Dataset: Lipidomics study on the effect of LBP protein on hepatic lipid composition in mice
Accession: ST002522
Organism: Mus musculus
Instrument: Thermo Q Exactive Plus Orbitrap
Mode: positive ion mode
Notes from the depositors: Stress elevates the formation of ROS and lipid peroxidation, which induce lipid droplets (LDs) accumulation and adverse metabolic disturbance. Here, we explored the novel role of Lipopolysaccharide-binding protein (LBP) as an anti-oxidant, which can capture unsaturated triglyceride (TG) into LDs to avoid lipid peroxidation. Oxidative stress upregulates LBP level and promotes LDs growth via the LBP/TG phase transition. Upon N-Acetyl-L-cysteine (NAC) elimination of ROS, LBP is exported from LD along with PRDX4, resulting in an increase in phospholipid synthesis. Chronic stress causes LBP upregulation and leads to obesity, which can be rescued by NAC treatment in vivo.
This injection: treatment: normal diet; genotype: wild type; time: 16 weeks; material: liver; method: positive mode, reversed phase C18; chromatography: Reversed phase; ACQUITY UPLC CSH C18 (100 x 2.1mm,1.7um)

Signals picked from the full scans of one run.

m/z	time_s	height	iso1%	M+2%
229.012	682	7.8e4	-	-
928.605	683	1.9e5	-	-
1187.755	683	1.4e5	-	-
283.284	683	1.0e5	-	-
358.260	683	8.7e4	-	-
874.789	685	1.4e6	53	-
902.820	685	6.1e5	-	-
878.816	685	5.2e5	-	-
770.573	685	5.1e5	51	-
900.806	685	4.5e5	-	-
872.774	685	3.8e5	-	-
901.643	685	2.8e5	-	-
792.556	685	1.8e5	-	-
930.852	686	1.0e5	-	-
808.642	688	3.2e5	22	-
466.501	688	2.8e5	-	-
875.628	689	1.4e5	-	-
829.729	690	8.4e4	-	-
841.655	692	4.8e5	31	-
575.506	692	2.3e5	-	-
730.578	692	2.2e5	-	-
366.200	692	7.5e4	-	-
683.487	693	2.7e5	-	-
778.579	693	2.4e5	-	-
424.365	693	8.3e4	-	-
904.606	694	3.8e5	41	-
337.275	694	3.2e5	-	-
720.558	694	1.9e5	-	-
588.535	696	4.0e5	-	-
601.523	696	3.4e5	42	-
566.553	696	3.0e5	-	-
709.501	696	2.5e5	46	-
750.563	696	2.4e5	-	-
853.730	696	1.9e5	52	-
548.543	696	1.4e5	-	-
855.745	696	1.3e5	69	-
898.738	696	1.3e5	-	-
908.781	696	1.2e5	67	-
972.595	696	1.1e5	-	-
340.295	696	8.6e4	-	-
367.249	696	8.1e4	-	-
894.576	696	7.3e4	-	-
664.592	697	3.4e5	-	-
807.576	697	1.3e5	-	-
754.579	697	1.1e5	-	-
768.556	700	1.3e6	49	-
790.537	700	6.4e5	43	-
822.605	700	2.2e5	-	-
858.526	700	1.9e5	48	-
466.501	700	1.4e5	-	-
818.571	703	7.3e5	52	14
1147.334	703	5.8e5	101	71
1146.333	703	4.8e5	-	-
840.553	703	3.7e5	53	-
804.637	703	3.1e5	-	-
640.567	703	1.4e5	-	-
691.531	704	1.7e5	-	-
967.323	704	1.4e5	-	-
824.658	704	1.0e5	-	-
686.576	704	1.0e5	-	-
832.245	704	7.6e4	-	-
848.774	706	5.0e5	53	-
872.775	706	4.8e5	59	-
900.805	706	4.7e5	69	-
903.824	706	4.4e5	-	-
778.621	706	2.6e5	50	-
898.790	706	2.4e5	-	-
756.639	706	1.5e5	-	-
761.656	707	9.4e4	-	-
1506.909	709	1.1e6	87	40
775.941	709	7.5e5	91	-
1501.954	709	3.9e5	77	44
761.942	709	2.0e5	89	-
843.929	709	1.3e5	98	-
835.286	709	1.2e5	-	-
342.338	709	7.7e4	-	-
831.700	710	2.2e5	-	-
830.652	710	1.6e5	-	-
840.652	711	7.1e5	60	17
821.655	711	5.3e5	55	-
889.644	711	9.5e4	-	-
667.531	713	4.2e5	38	-
662.576	713	2.6e5	53	-
683.505	713	1.5e5	-	-
802.637	714	7.1e5	52	20
805.683	714	1.6e5	-	-
824.618	714	1.1e5	-	-
772.589	715	5.2e5	50	-
795.639	715	4.1e5	50	-
804.594	715	2.1e5	-	-
794.571	715	2.1e5	-	-
802.577	715	1.7e5	-	-
866.668	715	1.4e5	-	-
863.632	715	1.2e5	-	-
816.553	715	9.0e4	-	-
780.595	717	5.2e5	52	-
596.601	717	1.2e5	-	-
748.626	718	4.8e5	46	13
614.575	720	7.7e4	-	-
294.940	720	7.3e4	-	-
